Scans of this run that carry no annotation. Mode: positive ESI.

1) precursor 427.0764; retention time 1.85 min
130.050 [0.044]  158.997 [0.059]  170.997 [0.086]  177.033 [0.047]  182.998 [0.048]  189.007 [0.089]  201.007 [0.102]  219.018 [0.150]  243.017 [0.156]  247.013 [0.061]  261.028 [1.000]  261.055 [0.055]  265.025 [0.148]  265.049 [0.043]  273.028 [0.087]  279.039 [0.600]  291.038 [0.258]  321.049 [0.399]  333.048 [0.063]  351.058 [0.053]  399.080 [0.045]  427.077 [0.171]

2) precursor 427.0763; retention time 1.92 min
158.996 [0.042]  170.997 [0.080]  177.007 [0.074]  189.007 [0.099]  201.007 [0.161]  219.018 [0.141]  237.028 [0.049]  243.018 [0.181]  247.012 [0.049]  261.028 [1.000]  261.055 [0.053]  265.023 [0.136]  273.028 [0.126]  279.039 [0.619]  291.039 [0.215]  307.010 [0.041]  321.049 [0.352]  333.050 [0.068]  337.950 [0.064]  351.061 [0.077]  381.070 [0.051]  427.074 [0.202]

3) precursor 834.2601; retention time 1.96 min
70.066 [1.000]  163.039 [0.176]  165.055 [0.165]  285.075 [0.099]  327.084 [0.097]  384.143 [0.060]  461.089 [0.043]  479.096 [0.055]  834.263 [0.201]

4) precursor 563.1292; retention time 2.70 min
82.898 [0.067]  219.019 [0.151]  237.028 [0.277]  337.772 [0.113]  337.810 [0.163]  337.865 [0.070]  371.066 [0.588]  389.075 [0.646]  417.070 [0.076]  447.080 [0.389]  487.113 [1.000]  563.128 [0.168]

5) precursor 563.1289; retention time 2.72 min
219.017 [0.163]  237.028 [0.306]  311.044 [0.071]  323.043 [0.117]  329.054 [0.050]  337.827 [0.061]  337.865 [0.054]  356.040 [0.044]  371.065 [0.531]  389.075 [0.764]  417.070 [0.057]  447.081 [0.252]  473.135 [0.052]  487.112 [1.000]  563.126 [0.110]

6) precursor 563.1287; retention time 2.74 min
75.984 [0.045]  82.885 [0.076]  110.987 [0.053]  124.909 [0.058]  219.019 [0.236]  237.028 [0.336]  299.047 [0.065]  323.044 [0.091]  337.800 [0.074]  337.837 [0.131]  337.953 [0.056]  371.066 [0.625]  389.074 [0.773]  417.071 [0.091]  447.077 [0.304]  473.134 [0.078]  473.474 [0.081]  487.111 [1.000]  563.121 [0.114]

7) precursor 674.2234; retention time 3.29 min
70.066 [1.000]  123.963 [0.045]  139.040 [0.044]  163.039 [0.202]  165.054 [0.130]  285.076 [0.112]  301.068 [0.050]  327.086 [0.093]  384.144 [0.079]  386.942 [0.054]  406.444 [0.044]  447.109 [0.057]  465.115 [0.059]  577.433 [0.052]  674.221 [0.247]

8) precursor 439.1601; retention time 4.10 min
123.044 [0.156]  151.039 [0.115]  155.070 [0.337]  167.070 [0.107]  179.070 [0.041]  183.065 [1.000]  195.065 [0.052]  225.076 [0.117]  439.156 [0.554]

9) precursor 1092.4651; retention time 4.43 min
151.076 [0.108]  189.090 [0.047]  219.102 [0.114]  249.112 [1.000]  251.128 [0.089]  267.123 [0.128]  287.128 [0.071]  313.142 [0.120]  331.154 [0.617]  361.164 [0.112]

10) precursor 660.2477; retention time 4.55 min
109.053 [0.041]  137.060 [0.281]  175.075 [0.068]  193.031 [0.073]  219.102 [0.126]  223.153 [0.044]  237.964 [0.050]  243.102 [0.088]  253.253 [0.046]  273.113 [0.210]  295.226 [0.061]  344.899 [0.061]  349.258 [0.059]  357.941 [0.054]  367.152 [0.195]  379.150 [0.107]  397.164 [1.000]  624.716 [0.051]  629.250 [0.051]

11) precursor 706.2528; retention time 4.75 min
153.055 [0.113]  177.055 [0.040]  189.092 [0.061]  209.082 [0.047]  327.122 [0.250]  329.138 [0.242]  339.124 [0.060]  341.140 [0.054]  357.133 [0.111]  359.149 [1.000]  371.149 [0.149]  389.159 [0.161]

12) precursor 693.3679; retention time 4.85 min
71.050 [0.090]  85.029 [0.104]  303.049 [0.070]  317.083 [0.041]  337.848 [0.044]  377.016 [0.052]  399.271 [1.000]  693.368 [0.828]

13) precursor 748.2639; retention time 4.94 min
149.060 [0.130]  153.091 [0.070]  154.035 [0.047]  163.041 [0.047]  164.855 [0.046]  167.070 [0.273]  177.055 [0.189]  181.049 [0.508]  181.085 [0.205]  191.070 [1.000]  209.081 [0.751]  219.102 [0.125]  223.042 [0.197]  263.091 [0.201]  357.134 [0.057]  383.215 [0.047]  385.127 [0.099]  417.152 [0.173]  745.912 [0.057]

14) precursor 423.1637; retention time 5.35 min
213.265 [0.042]  247.906 [0.044]  261.109 [0.088]  301.125 [0.381]  393.188 [1.000]

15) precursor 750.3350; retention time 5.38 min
137.060 [1.000]  163.075 [0.053]  181.086 [0.171]  361.164 [0.327]

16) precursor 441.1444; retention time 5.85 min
124.108 [0.041]  158.998 [0.060]  173.013 [0.180]  191.023 [0.129]  201.007 [0.069]  205.910 [0.042]  219.018 [0.121]  237.028 [0.064]  337.873 [0.079]  337.914 [0.145]  355.143 [1.000]  359.784 [0.046]  373.153 [0.652]  375.273 [0.053]  397.152 [0.429]  415.162 [0.260]

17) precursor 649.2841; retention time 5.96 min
141.857 [0.061]  221.228 [0.053]  337.887 [0.110]  396.140 [0.312]  649.284 [1.000]

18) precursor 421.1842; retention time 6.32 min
102.904 [0.061]  111.066 [0.071]  171.117 [0.107]  199.111 [0.078]  199.849 [0.075]  227.106 [0.076]  259.132 [0.141]  288.753 [0.063]  296.200 [0.071]  391.171 [0.218]  421.179 [1.000]

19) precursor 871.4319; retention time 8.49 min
122.841 [0.053]  198.969 [0.112]  206.081 [0.048]  262.930 [0.073]  280.943 [0.068]  298.952 [0.237]  313.274 [0.726]  333.151 [1.000]  334.155 [0.074]  335.257 [0.378]  336.969 [0.106]  348.433 [0.059]  354.979 [0.198]  372.989 [0.589]  385.206 [0.065]  407.188 [0.188]  432.971 [0.063]  446.250 [0.067]  533.257 [0.060]  548.297 [0.062]  592.269 [0.069]  593.197 [0.070]  593.277 [0.225]  611.218 [0.409]  615.194 [0.281]  633.204 [0.247]  746.917 [0.080]  755.893 [0.055]  778.872 [0.062]

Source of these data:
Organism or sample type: Camellia japonica
Mass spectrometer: Orbitrap Fusion
Material: leaf
Setting: botanical garden, adult live plants
Data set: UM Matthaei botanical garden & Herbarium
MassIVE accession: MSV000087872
